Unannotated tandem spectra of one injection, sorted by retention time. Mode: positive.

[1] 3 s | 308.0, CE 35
strong (>30%): 279.9 243.9 265.9 201.8
medium (5-30%): 245.0 280.9 208.9 174.9 266.9 260.9 208.0 289.0 289.9
weak (<5%): 237.8 238.0 290.9 267.9 281.9 281.7 202.9 222.8 215.9 105.9 288.6

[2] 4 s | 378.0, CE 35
strong (>30%): 309.9
medium (5-30%): 308.9 310.9 311.1 337.7 307.7 307.9
weak (<5%): 335.9 358.7 129.9 337.0

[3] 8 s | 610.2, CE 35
strong (>30%): 397.2 448.2 354.9
medium (5-30%): 398.2 577.2 449.1 195.0 436.1 368.0 578.1 355.9 368.3 356.1 266.9 236.1 365.1 366.1 280.9
weak (<5%): 396.3 224.1 450.2 434.0 399.2 369.1

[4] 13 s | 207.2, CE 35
strong (>30%): 150.9 133.0 145.0 88.9
medium (5-30%): 152.0 164.9

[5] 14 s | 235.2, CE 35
strong (>30%): 85.9
medium (5-30%): 179.0 192.8 193.8
weak (<5%): 86.9

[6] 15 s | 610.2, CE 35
strong (>30%): 448.1 397.2 354.9 398.2 449.1
medium (5-30%): 356.0 577.3 577.1 267.0 578.1 368.1 195.1 578.4 436.1 365.1 366.1 280.9 356.9 579.2 236.2 236.0 348.1 357.2 437.1 592.0 369.2 435.7
weak (<5%): 221.1

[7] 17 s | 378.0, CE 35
strong (>30%): 309.9
medium (5-30%): 308.9 311.0 310.8
weak (<5%): 337.7 307.9 130.1 360.9

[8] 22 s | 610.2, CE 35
strong (>30%): 448.1 397.1 355.0
medium (5-30%): 398.1 449.1 577.2 195.0 436.1 368.1 365.2 236.1 266.9 355.9 578.2 437.0
weak (<5%): 399.1 366.2 449.9 281.0 450.1

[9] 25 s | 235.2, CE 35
strong (>30%): 85.9
medium (5-30%): 179.0 86.9
weak (<5%): 193.8 192.7

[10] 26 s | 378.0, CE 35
strong (>30%): 309.9
medium (5-30%): 310.9 308.9
weak (<5%): 307.9 335.7

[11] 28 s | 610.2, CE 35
strong (>30%): 397.2 448.1
medium (5-30%): 355.0 398.1 449.1 195.0 577.1 577.3 365.1 368.1 436.1 356.0 236.1 578.1 267.0 266.8 450.2
weak (<5%): 174.1 366.1 399.2 404.1 592.2 336.1 369.1

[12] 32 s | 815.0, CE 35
strong (>30%): 439.9 437.9 441.8
medium (5-30%): 345.9 533.9 344.0 440.9 343.8 341.8 345.0 531.7 438.9 457.4 438.7 707.2 244.0 439.4 455.7 536.0 241.6 455.3 459.2 550.0 457.6 535.9 456.5 784.4
weak (<5%): 795.8

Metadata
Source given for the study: Lotus japonicus
Mass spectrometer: LTQ-FT (Thermo Fisher Scientific)
Sample: ecotype: MG-20; tissue: stem; organism: Lotus japonicus
Project: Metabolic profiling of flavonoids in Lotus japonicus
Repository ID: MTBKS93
